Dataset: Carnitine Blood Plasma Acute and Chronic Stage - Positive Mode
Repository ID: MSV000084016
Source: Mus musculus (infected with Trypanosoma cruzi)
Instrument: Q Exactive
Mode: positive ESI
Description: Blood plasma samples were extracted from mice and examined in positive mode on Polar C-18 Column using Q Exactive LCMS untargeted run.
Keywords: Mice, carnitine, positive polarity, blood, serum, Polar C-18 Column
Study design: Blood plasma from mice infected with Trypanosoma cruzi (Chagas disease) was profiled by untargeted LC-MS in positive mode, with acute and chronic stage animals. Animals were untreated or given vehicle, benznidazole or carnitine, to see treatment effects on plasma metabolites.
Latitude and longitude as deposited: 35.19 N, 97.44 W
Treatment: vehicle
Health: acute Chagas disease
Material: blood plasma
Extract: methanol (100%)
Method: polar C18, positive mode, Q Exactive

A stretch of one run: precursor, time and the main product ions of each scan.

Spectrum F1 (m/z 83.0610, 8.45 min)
56.050 (0.50) 57.253 (0.04) 65.059 (0.04) 71.123 (0.17) 83.061 (1.00)

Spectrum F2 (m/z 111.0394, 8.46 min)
78.999 (0.04) 88.005 (1.00) 97.010 (0.58) 100.011 (0.05) 106.015 (0.05)

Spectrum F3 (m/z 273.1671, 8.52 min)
52.946 (0.02) 68.908 (0.02) 155.975 (0.03) 255.252 (0.03) 273.167 (1.00)

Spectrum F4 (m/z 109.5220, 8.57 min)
68.050 (0.03) 69.045 (0.07) 72.938 (0.04) 74.998 (0.03) 77.999 (0.10) 86.007 (0.03) 87.005 (1.00) 96.010 (0.10) 98.014 (0.15)

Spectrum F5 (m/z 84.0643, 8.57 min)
56.050 (1.00) 57.054 (0.10)

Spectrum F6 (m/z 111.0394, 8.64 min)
78.999 (0.04) 88.005 (1.00) 97.010 (0.55) 98.962 (0.02) 100.011 (0.06) 106.015 (0.03)

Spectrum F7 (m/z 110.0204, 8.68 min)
69.045 (0.09) 72.937 (0.05) 77.999 (0.14) 82.066 (0.03) 87.005 (1.00) 90.948 (0.03) 93.045 (0.03) 96.010 (0.11) 98.014 (0.06) 99.014 (0.04) 110.020 (0.14)

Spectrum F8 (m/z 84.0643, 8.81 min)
56.050 (1.00) 57.054 (0.22)

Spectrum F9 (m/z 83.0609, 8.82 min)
56.050 (1.00) 69.852 (0.14) 83.061 (0.76)

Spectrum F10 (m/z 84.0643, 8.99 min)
56.050 (1.00) 57.054 (0.46)

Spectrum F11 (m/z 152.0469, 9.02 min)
78.999 (0.07) 88.005 (0.82) 97.010 (0.33) 100.015 (0.06) 110.072 (0.03) 111.020 (1.00) 115.964 (0.28) 116.972 (0.05) 120.026 (0.06) 133.975 (0.12) 138.980 (0.07) 139.988 (0.02)

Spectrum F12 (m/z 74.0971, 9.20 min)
56.050 (0.11) 57.034 (0.02) 57.071 (0.01) 58.066 (0.01) 59.074 (0.01) 74.097 (1.00)

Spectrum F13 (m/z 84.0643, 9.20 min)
56.050 (1.00) 57.054 (0.92) 84.064 (0.67)

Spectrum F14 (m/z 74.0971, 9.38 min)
56.050 (0.14) 57.034 (0.02) 57.071 (0.01) 58.066 (0.01) 59.074 (0.01) 74.097 (1.00)

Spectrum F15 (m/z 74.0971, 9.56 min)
56.050 (0.15) 57.034 (0.01) 57.071 (0.01) 58.066 (0.01) 59.074 (0.01) 74.097 (1.00)

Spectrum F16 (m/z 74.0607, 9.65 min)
56.050 (0.16) 57.034 (0.02) 57.071 (0.01) 58.066 (0.01) 59.074 (0.01) 74.061 (1.00)

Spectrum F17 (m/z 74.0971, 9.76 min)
56.050 (0.18) 57.034 (0.01) 57.046 (0.01) 57.071 (0.01) 58.066 (0.01) 59.074 (0.01) 74.097 (1.00)

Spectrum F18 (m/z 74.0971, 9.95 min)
56.050 (0.16) 57.034 (0.01) 57.071 (0.01) 58.066 (0.01) 59.074 (0.01) 74.097 (1.00)

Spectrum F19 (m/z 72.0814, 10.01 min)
53.039 (0.01) 54.034 (0.01) 55.019 (0.03) 55.055 (0.21) 56.050 (0.02) 57.058 (0.09) 70.066 (0.01) 72.081 (1.00)

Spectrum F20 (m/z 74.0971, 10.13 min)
56.050 (0.18) 57.034 (0.02) 57.071 (0.01) 58.066 (0.01) 59.074 (0.01) 74.097 (1.00)

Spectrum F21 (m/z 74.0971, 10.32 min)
56.050 (0.18) 57.034 (0.02) 58.066 (0.01) 59.074 (0.01) 74.097 (1.00)

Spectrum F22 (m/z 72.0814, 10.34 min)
53.039 (0.01) 54.035 (0.01) 55.019 (0.04) 55.055 (0.22) 56.050 (0.02) 57.058 (0.10) 70.066 (0.01) 72.081 (1.00)

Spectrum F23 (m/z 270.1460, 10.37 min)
52.962 (0.13) 57.071 (0.20) 59.061 (0.11) 71.086 (0.16) 75.050 (0.11) 114.115 (0.12) 120.056 (0.16) 134.071 (0.15) 149.082 (0.16) 220.851 (0.13) 229.236 (0.16) 270.147 (1.00)

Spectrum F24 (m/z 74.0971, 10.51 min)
56.050 (0.18) 57.034 (0.01) 57.071 (0.01) 58.066 (0.01) 59.074 (0.01) 74.097 (1.00)

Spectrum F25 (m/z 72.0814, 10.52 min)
53.039 (0.01) 54.035 (0.01) 55.019 (0.03) 55.055 (0.21) 56.050 (0.02) 57.058 (0.09) 70.066 (0.01) 72.081 (1.00)

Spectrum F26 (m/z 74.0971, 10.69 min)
56.050 (0.18) 57.034 (0.02) 57.071 (0.01) 58.066 (0.01) 59.074 (0.01) 74.097 (1.00)

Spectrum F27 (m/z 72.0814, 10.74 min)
53.040 (0.01) 54.035 (0.01) 55.019 (0.04) 55.055 (0.23) 56.050 (0.02) 57.058 (0.10) 70.066 (0.01) 72.081 (1.00)

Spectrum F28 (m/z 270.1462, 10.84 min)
56.050 (0.08) 57.071 (0.14) 57.944 (0.09) 71.057 (0.23) 71.061 (0.14) 110.071 (0.11) 111.080 (0.08) 148.087 (0.09) 187.098 (0.13) 188.093 (0.10) 228.125 (0.12) 229.120 (0.16) 229.235 (0.15) 270.147 (1.00)

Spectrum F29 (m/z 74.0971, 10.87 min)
56.050 (0.18) 57.034 (0.01) 58.066 (0.01) 74.097 (1.00)

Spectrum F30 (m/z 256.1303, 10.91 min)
57.071 (0.16) 60.045 (0.12) 69.071 (0.15) 81.045 (0.16) 81.070 (0.13) 89.060 (0.17) 110.072 (0.12) 134.071 (0.13) 135.066 (0.13) 149.082 (0.18) 214.109 (0.15) 215.104 (0.20) 239.150 (0.30) 256.129 (1.00)

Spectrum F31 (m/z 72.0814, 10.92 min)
53.039 (0.01) 54.035 (0.01) 55.019 (0.05) 55.055 (0.23) 56.050 (0.02) 57.058 (0.09) 70.066 (0.01) 72.081 (1.00)

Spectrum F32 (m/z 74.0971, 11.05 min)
56.050 (0.16) 57.034 (0.02) 58.066 (0.01) 59.074 (0.01) 74.097 (1.00)

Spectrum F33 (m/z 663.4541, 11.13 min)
57.071 (0.41) 91.055 (0.06) 147.117 (0.08) 153.070 (0.02) 233.036 (0.06) 251.046 (0.14) 327.078 (1.00) 383.140 (0.60) 439.203 (0.67) 495.265 (0.56) 551.329 (0.76) 607.391 (0.55) 663.455 (0.13)

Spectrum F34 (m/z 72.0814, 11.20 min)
53.039 (0.01) 54.035 (0.01) 55.019 (0.05) 55.055 (0.24) 56.050 (0.02) 57.058 (0.09) 69.465 (0.01) 70.066 (0.01) 72.081 (1.00)

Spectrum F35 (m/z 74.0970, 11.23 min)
56.050 (0.15) 57.034 (0.01) 58.066 (0.01) 59.074 (0.01) 74.097 (1.00)

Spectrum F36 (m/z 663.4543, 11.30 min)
57.071 (0.48) 91.055 (0.06) 147.116 (0.06) 233.036 (0.06) 251.046 (0.17) 327.077 (1.00) 383.140 (0.75) 439.202 (0.82) 495.266 (0.55) 551.329 (0.57) 607.391 (0.51) 663.454 (0.12)

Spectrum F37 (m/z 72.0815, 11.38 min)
53.039 (0.01) 54.035 (0.01) 55.019 (0.06) 55.055 (0.23) 56.050 (0.02) 57.058 (0.09) 70.066 (0.01) 72.081 (1.00)

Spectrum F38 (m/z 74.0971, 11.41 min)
56.050 (0.16) 57.034 (0.01) 58.066 (0.01) 59.074 (0.01) 74.097 (1.00)

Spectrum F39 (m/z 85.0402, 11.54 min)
56.050 (0.07) 57.045 (0.10) 58.066 (0.64) 68.050 (1.00) 85.040 (0.71)

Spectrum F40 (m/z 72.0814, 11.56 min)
53.039 (0.01) 54.035 (0.01) 55.019 (0.06) 55.055 (0.23) 56.050 (0.02) 57.058 (0.10) 70.066 (0.01) 72.081 (1.00)

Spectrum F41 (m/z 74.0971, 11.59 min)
56.050 (0.15) 57.034 (0.01) 58.066 (0.01) 59.074 (0.01) 74.097 (1.00)

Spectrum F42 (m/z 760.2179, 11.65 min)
73.047 (0.27) 86.097 (0.26) 91.058 (0.59) 114.074 (0.21) 125.000 (0.19) 149.045 (0.17) 167.055 (0.26) 184.073 (1.00) 185.077 (0.09) 225.043 (0.14) 239.095 (0.08) 299.061 (0.38) 300.062 (0.14) 301.059 (0.20)

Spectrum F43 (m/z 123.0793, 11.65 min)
54.035 (0.03) 80.050 (0.03) 81.045 (0.04) 82.053 (1.00) 95.050 (0.07) 95.061 (0.03) 96.056 (0.02) 123.080 (0.11)

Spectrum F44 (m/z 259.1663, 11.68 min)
73.029 (0.99) 81.045 (0.69) 109.076 (0.98) 110.072 (0.56) 122.071 (0.70) 134.071 (0.82) 136.087 (0.85) 148.087 (0.49) 150.103 (0.67) 163.098 (0.69) 165.115 (0.53) 177.113 (1.00) 216.123 (0.72) 218.141 (0.88)

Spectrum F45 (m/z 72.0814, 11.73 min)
53.039 (0.01) 54.035 (0.01) 55.019 (0.07) 55.055 (0.24) 56.050 (0.02) 57.058 (0.11) 70.066 (0.01) 72.081 (1.00)

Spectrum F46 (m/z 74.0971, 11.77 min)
56.050 (0.15) 57.034 (0.01) 58.066 (0.01) 59.074 (0.01) 74.097 (1.00)

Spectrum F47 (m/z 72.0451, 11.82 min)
53.039 (0.04) 54.035 (0.05) 55.019 (0.28) 55.055 (1.00) 56.050 (0.07) 57.058 (0.40) 70.066 (0.05) 72.045 (0.55)

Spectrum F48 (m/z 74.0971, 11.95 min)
56.050 (0.14) 57.034 (0.01) 58.066 (0.01) 59.074 (0.01) 74.097 (1.00)

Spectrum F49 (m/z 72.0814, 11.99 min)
53.039 (0.01) 54.035 (0.01) 55.019 (0.06) 55.055 (0.24) 56.050 (0.02) 57.058 (0.11) 70.066 (0.01) 72.081 (1.00)

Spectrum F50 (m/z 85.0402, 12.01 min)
56.050 (0.08) 57.046 (0.12) 58.066 (0.76) 68.050 (1.00) 85.040 (1.00)

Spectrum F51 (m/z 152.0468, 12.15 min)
69.994 (0.02) 78.999 (0.09) 88.005 (0.97) 97.010 (0.27) 100.015 (0.07) 111.020 (1.00) 115.964 (0.32) 116.972 (0.05) 133.975 (0.14) 138.980 (0.08) 139.988 (0.03)

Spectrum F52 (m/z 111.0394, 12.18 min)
78.999 (0.05) 88.005 (1.00) 97.010 (0.54) 100.012 (0.05) 106.015 (0.04)

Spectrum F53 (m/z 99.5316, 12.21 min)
55.055 (1.00) 56.050 (0.51) 57.045 (0.60) 58.056 (0.53) 72.045 (0.78) 74.891 (0.49) 82.029 (0.78) 82.066 (0.78) 83.013 (0.76) 83.025 (0.52)

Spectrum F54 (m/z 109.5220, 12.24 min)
72.938 (0.04) 74.998 (0.02) 77.999 (0.13) 86.007 (0.03) 87.005 (1.00) 96.010 (0.11) 98.014 (0.03)

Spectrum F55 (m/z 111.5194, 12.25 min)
56.966 (0.03) 68.008 (0.02) 79.000 (0.03) 79.997 (0.02) 88.005 (1.00) 89.002 (0.43) 97.010 (0.54) 98.007 (0.25) 100.011 (0.11)

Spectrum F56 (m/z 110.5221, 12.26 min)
72.938 (0.07) 77.999 (0.16) 78.999 (0.03) 87.005 (1.00) 88.005 (0.98) 90.948 (0.03) 96.010 (0.09) 97.010 (0.45) 99.014 (0.04) 106.015 (0.03)

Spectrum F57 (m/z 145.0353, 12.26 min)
60.987 (0.05) 62.930 (0.41) 78.998 (0.08) 97.008 (0.08) 103.956 (0.15) 104.009 (0.04) 121.966 (1.00) 122.019 (0.98) 140.030 (0.07) 145.035 (0.16)

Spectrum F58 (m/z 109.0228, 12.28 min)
65.993 (0.08) 67.055 (0.08) 70.942 (0.05) 71.941 (0.09) 74.998 (0.12) 77.001 (0.12) 81.071 (0.02) 84.003 (0.02) 86.007 (1.00) 89.009 (0.06) 95.012 (0.11) 98.014 (0.41) 109.023 (0.06)

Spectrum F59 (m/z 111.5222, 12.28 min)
88.005 (1.00) 89.002 (0.45) 97.010 (0.54) 98.008 (0.29) 100.011 (0.03)

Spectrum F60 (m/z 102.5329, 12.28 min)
56.966 (1.00) 70.013 (0.05) 76.003 (0.02) 79.018 (0.35) 88.024 (0.26)

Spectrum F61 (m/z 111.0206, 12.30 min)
88.005 (1.00) 97.010 (0.51) 106.015 (0.03) 111.020 (0.06)

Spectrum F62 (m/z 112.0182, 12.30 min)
59.931 (0.03) 70.958 (0.07) 79.997 (0.04) 88.005 (0.05) 89.002 (1.00) 97.010 (0.04) 98.008 (0.49) 100.011 (0.05) 112.018 (0.03)

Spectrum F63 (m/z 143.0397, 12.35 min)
60.959 (0.02) 60.987 (0.08) 78.998 (0.16) 97.008 (0.36) 101.950 (0.04) 102.013 (0.11) 118.968 (0.09) 120.024 (1.00) 138.034 (0.44)

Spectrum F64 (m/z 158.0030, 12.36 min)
60.987 (0.02) 75.936 (0.03) 78.998 (0.27) 97.008 (0.71) 102.013 (0.02) 106.992 (0.69) 112.112 (0.03) 116.961 (0.03) 120.024 (0.09) 125.003 (1.00) 130.008 (0.16) 148.018 (0.16) 158.003 (0.04)

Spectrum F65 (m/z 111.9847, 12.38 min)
55.935 (0.02) 56.966 (0.03) 70.942 (0.05) 70.958 (0.17) 77.013 (0.04) 79.997 (0.04) 84.081 (0.03) 88.005 (0.11) 88.969 (0.04) 89.002 (1.00) 97.010 (0.04) 98.008 (0.50) 100.011 (0.07) 101.012 (0.02)

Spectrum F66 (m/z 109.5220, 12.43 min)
72.938 (0.04) 77.999 (0.14) 86.007 (0.03) 87.005 (1.00) 90.948 (0.02) 96.010 (0.11)

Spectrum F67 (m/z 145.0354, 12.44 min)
60.987 (0.05) 62.930 (0.33) 78.998 (0.07) 97.008 (0.10) 103.956 (0.13) 104.009 (0.04) 121.966 (0.88) 122.019 (1.00) 140.030 (0.05) 145.035 (0.09)

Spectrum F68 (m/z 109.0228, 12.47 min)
65.993 (0.02) 67.055 (0.03) 70.942 (0.04) 71.941 (0.04) 74.998 (0.06) 77.002 (0.11) 86.007 (1.00) 88.953 (0.03) 95.012 (0.12) 98.014 (0.07)

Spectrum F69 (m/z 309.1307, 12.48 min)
59.931 (0.11) 72.938 (0.01) 84.960 (0.06) 113.964 (0.01) 115.865 (0.03) 184.884 (0.01) 199.871 (0.01) 201.886 (0.04) 219.897 (0.04) 245.876 (0.01) 257.876 (0.14) 280.893 (0.04) 285.871 (0.08) 309.130 (1.00)
